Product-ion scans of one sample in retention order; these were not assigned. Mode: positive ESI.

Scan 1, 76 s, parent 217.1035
	128.929=2245
	135.052=2142
	138.854=1887
	161.107=2908
	170.010=2041
	173.050=1837
	174.974=1582
	176.931=1990
	177.928=1276
	188.126=1887
	194.113=1887
	195.052=714
	198.138=2142
	208.131=1735
	217.101=10000

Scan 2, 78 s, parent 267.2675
	162.944=4285
	198.127=2678
	207.928=4375
	229.210=3215
	247.102=2947
	265.140=10000

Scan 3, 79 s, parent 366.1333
	156.951=10000
	183.099=7854
	256.835=9046
	304.140=9283

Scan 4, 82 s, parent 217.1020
	142.907=3354
	175.976=3105
	183.107=2920
	198.954=2920
	206.784=373
	217.103=10000

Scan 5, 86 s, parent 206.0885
	83.099=425
	118.066=3191
	132.081=3403
	145.931=2340
	147.860=425
	164.013=1135
	167.034=3049
	178.122=1631
	188.068=10000

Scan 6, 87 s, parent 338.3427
	181.082=7545
	225.104=4904
	237.952=9431
	251.028=7922
	270.747=8491
	270.944=2641
	274.860=9246
	280.898=8677
	288.109=8677
	294.943=3207
	302.757=10000
	315.052=6228
	319.273=5847
	320.281=5659
	323.241=8868
	331.204=5659
	338.344=5659

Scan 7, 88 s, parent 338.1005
	80.094=1316
	164.919=10000
	194.011=8426
	195.091=9735
	251.312=1316
	311.048=8683
	332.085=2106

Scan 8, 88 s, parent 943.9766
	255.300=5237
	265.141=9283
	398.229=9046
	655.841=5714
	727.911=8571
	745.245=3094
	757.772=1429
	797.958=10000
	809.061=6426

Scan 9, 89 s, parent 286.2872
	84.973=5763
	103.072=7798
	103.086=10000
	117.090=8474
	130.994=8648
	149.107=6783
	150.098=9320
	151.043=5423
	163.144=9660
	194.008=6443
	205.187=7968
	215.193=6103
	227.202=7968
	229.222=7289
	240.078=6273
	243.231=7119
	249.246=7119
	286.288=7798

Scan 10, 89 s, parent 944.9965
	135.052=10000
	155.169=1042
	308.998=1250
	467.776=6042
	544.900=9586
	545.076=3333
	561.895=7707
	704.321=5209
	706.795=6665
	713.906=2292
	720.994=6874
	739.116=8544
	812.869=7707
	848.931=5209
	880.124=1042

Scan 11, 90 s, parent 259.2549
	111.110=2676
	124.863=253
	131.108=1768
	141.978=2273
	168.987=1465
	170.109=2323
	180.903=2374
	197.019=1919
	201.111=2070
	239.955=1061
	257.247=10000

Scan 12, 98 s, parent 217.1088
	176.939=3796
	178.171=463
	195.110=5649
	197.025=3333
	215.091=2964
	215.129=2314
	217.105=10000

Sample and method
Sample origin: Homo sapiens
Instrument: maXis
Run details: extract: ethanol-water (1:1); material: skin swab; clinical group: healthy; method: electrospray ionization (positive), C18 reverse phase, maXis Impact
Project: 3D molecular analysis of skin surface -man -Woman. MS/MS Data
